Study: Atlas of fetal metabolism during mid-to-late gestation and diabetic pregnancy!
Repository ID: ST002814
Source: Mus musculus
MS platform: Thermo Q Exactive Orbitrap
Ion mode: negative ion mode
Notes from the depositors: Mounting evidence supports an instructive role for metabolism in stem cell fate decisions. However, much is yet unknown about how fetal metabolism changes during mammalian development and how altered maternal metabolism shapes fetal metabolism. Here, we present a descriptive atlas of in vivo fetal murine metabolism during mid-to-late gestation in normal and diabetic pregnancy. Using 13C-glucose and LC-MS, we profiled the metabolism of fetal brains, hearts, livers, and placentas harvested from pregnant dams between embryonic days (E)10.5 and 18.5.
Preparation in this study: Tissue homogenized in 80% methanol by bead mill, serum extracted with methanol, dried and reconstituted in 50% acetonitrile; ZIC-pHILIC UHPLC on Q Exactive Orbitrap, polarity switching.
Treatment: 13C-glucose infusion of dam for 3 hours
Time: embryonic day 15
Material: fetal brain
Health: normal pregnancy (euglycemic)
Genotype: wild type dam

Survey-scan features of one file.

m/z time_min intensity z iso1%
218.113 3.41 6.5e4 - -
276.930 3.41 4.1e4 - -
451.171 3.41 3.5e4 - -
220.935 3.41 2.6e4 - -
266.088 3.41 2.3e4 - -
218.116 3.41 2.3e4 - -
218.076 3.41 2.0e4 - -
261.042 3.41 1.7e4 - -
407.144 3.41 1.5e4 - -
422.034 3.41 1.4e4 - -
88.039 3.46 9.6e4 - -
73.028 3.46 8.3e4 - -
180.032 3.46 8.0e4 - -
218.140 3.46 6.5e4 - -
180.040 3.46 6.0e4 - -
218.070 3.46 5.7e4 - -
218.185 3.46 2.6e4 - -
184.934 3.46 2.3e4 - -
412.191 3.46 1.4e4 - -
218.066 3.52 8.4e4 - -
409.181 3.52 4.7e4 1 28
218.016 3.52 3.7e4 - -
344.144 3.52 1.9e4 - -
165.054 3.52 1.5e4 - -
219.138 3.52 1.2e4 - -
408.113 3.57 1.4e5 1 15
133.059 3.57 2.6e4 - -
394.090 3.57 2.6e4 - -
182.997 3.57 2.6e4 - -
430.094 3.57 2.4e4 - -
94.969 3.57 1.8e4 - -
166.060 3.57 1.7e4 - -
164.001 3.62 1.5e5 - -
210.984 3.62 6.5e4 - -
256.092 3.62 4.8e4 - -
218.111 3.62 4.4e4 - -
167.015 3.62 4.3e4 - -
243.079 3.62 4.1e4 - -
110.974 3.62 3.3e4 - -
112.039 3.62 3.0e4 - -
370.953 3.62 2.9e4 - -
120.995 3.62 2.6e4 - -
489.100 3.62 2.4e4 - -
416.098 3.62 2.0e4 - -
203.102 3.62 1.9e4 - -
174.054 3.62 1.8e4 - -
165.987 3.62 1.8e4 - -
212.053 3.62 1.5e4 - -
134.045 3.68 2.2e5 - -
166.039 3.68 8.0e4 - -
142.049 3.68 7.2e4 - -
166.024 3.68 6.3e4 - -
400.089 3.68 5.7e4 - -
144.065 3.68 5.2e4 - -
407.109 3.68 2.8e4 - -
227.991 3.68 2.5e4 - -
378.009 3.68 2.4e4 - -
306.025 3.68 2.2e4 - -
193.027 3.68 2.1e4 - -
443.954 3.68 1.6e4 - -
250.977 3.68 1.6e4 - -
400.995 3.68 1.4e4 - -
262.143 3.68 1.3e4 - -
409.127 3.68 1.2e4 - -
333.042 3.68 1.2e4 - -
193.080 3.73 2.1e5 - -
190.016 3.73 1.2e5 - -
377.104 3.73 8.0e4 - -
198.953 3.73 7.2e4 - -
355.023 3.73 3.8e4 - -
100.002 3.73 3.1e4 - -
72.991 3.73 2.4e4 - -
461.965 3.73 1.9e4 - -
122.023 3.73 1.8e4 - -
383.111 3.73 1.4e4 - -
187.998 3.78 1.2e5 - -
105.045 3.78 6.1e4 - -
166.010 3.78 6.0e4 - -
166.072 3.78 3.9e4 - -
147.064 3.78 3.7e4 - -
357.095 3.78 2.1e4 - -
386.038 3.78 2.1e4 - -
240.142 3.78 1.8e4 - -
380.081 3.78 1.2e4 - -
339.981 3.84 1.3e5 1 12
379.170 3.84 3.7e4 - -
202.071 3.84 3.0e4 - -
103.919 3.84 2.4e4 - -
355.059 3.84 1.9e4 - -
249.999 3.84 1.3e4 - -
178.016 3.89 1.8e5 - -
166.007 3.89 2.8e4 - -
203.031 3.89 2.1e4 - -
182.899 3.89 1.9e4 - -
169.060 3.89 1.7e4 - -
166.060 3.89 1.5e4 - -
82.952 3.94 1.0e5 - -
216.086 3.94 9.8e4 - -
164.093 3.94 6.2e4 - -
165.995 3.94 5.3e4 - -
